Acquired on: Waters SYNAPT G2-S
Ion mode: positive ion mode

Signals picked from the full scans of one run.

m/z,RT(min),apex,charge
179.116,7.77,2.3e2,-
199.188,7.80,4.7e2,-
413.245,7.80,3.8e2,-
258.226,7.80,3.5e2,-
166.104,7.80,2.6e2,-
85.079,7.80,2.4e2,-
125.108,7.80,2.0e2,-
222.107,7.86,4.2e2,-
731.087,7.86,3.9e2,-
846.188,7.86,3.5e2,-
985.200,7.86,2.0e2,-
133.086,7.89,4.2e2,-
422.449,7.89,3.3e2,-
353.228,7.89,3.2e2,-
316.272,7.89,3.0e2,-
127.074,7.89,2.8e2,-
437.214,7.89,2.2e2,-
181.105,7.92,4.8e2,-
371.210,7.92,4.4e2,-
432.258,7.92,4.1e2,-
269.178,7.92,3.4e2,-
130.159,7.92,3.2e2,-
766.214,7.92,3.1e2,-
288.243,7.92,2.7e2,-
132.103,7.92,2.6e2,-
251.135,7.92,2.1e2,-
503.079,7.92,2.0e2,-
123.092,7.96,3.8e2,-
243.213,7.96,3.2e2,-
259.273,7.96,2.9e2,-
237.201,7.96,2.8e2,-
415.016,7.96,2.5e2,-
357.051,7.96,1.8e2,-
151.086,7.99,4.3e2,-
763.162,7.99,4.2e2,-
570.564,7.99,3.8e2,-
318.266,7.99,3.4e2,-
216.221,7.99,3.2e2,-
327.368,7.99,2.8e2,-
231.245,7.99,2.8e2,-
154.122,7.99,2.3e2,-
399.233,7.99,2.1e2,-
415.234,8.02,2.9e2,-
268.253,8.02,2.2e2,-
273.156,8.02,2.0e2,-
948.210,8.11,2.2e2,-
875.210,8.11,2.0e2,-
393.193,8.14,2.4e2,-
948.225,8.14,1.9e2,-
59.064,8.14,1.2e2,-
497.211,8.18,2.2e2,-
617.013,8.21,4.1e2,-
753.188,8.24,3.6e2,-
481.234,8.24,2.4e2,-
721.458,8.24,2.0e2,-
541.235,8.24,1.9e2,-
409.162,8.29,2.9e2,-
366.393,8.29,2.8e2,-
332.958,8.29,2.0e2,-
874.209,8.33,2.9e2,-
722.461,8.33,2.5e2,-
204.119,8.36,4.2e2,-
269.294,8.36,3.3e2,-
316.296,8.36,2.8e2,-
258.230,8.36,1.6e2,-
362.290,8.39,3.5e2,-
604.316,8.39,3.2e2,-
112.897,8.39,2.4e2,-
125.026,8.39,1.7e2,-
319.123,8.42,2.3e2,-
341.004,8.42,2.3e2,-
286.300,8.46,3.4e2,-
104.994,8.46,3.1e2,-
124.088,8.46,2.8e2,-
223.186,8.46,2.8e2,-
225.155,8.46,2.5e2,-
83.000,8.55,4.5e2,-
169.132,8.55,3.4e2,-
231.211,8.55,3.2e2,-
344.969,8.55,2.6e2,-
301.213,8.55,2.1e2,-
290.224,8.58,3.9e2,-
242.227,8.61,4.1e2,-
102.970,8.61,3.1e2,-
608.347,8.61,2.4e2,-
724.178,8.64,4.4e2,-
280.238,8.64,4.2e2,-
274.251,8.64,4.2e2,-
198.193,8.64,4.1e2,-
501.253,8.64,4.0e2,-
837.183,8.70,4.7e2,-
243.211,8.70,4.7e2,-
911.187,8.70,4.2e2,-
570.565,8.70,3.4e2,-
652.369,8.70,3.2e2,-
517.217,8.70,2.6e2,-
58.068,8.70,2.5e2,-
731.089,8.70,2.4e2,-
70.068,8.73,3.6e2,-
138.055,8.73,3.6e2,-
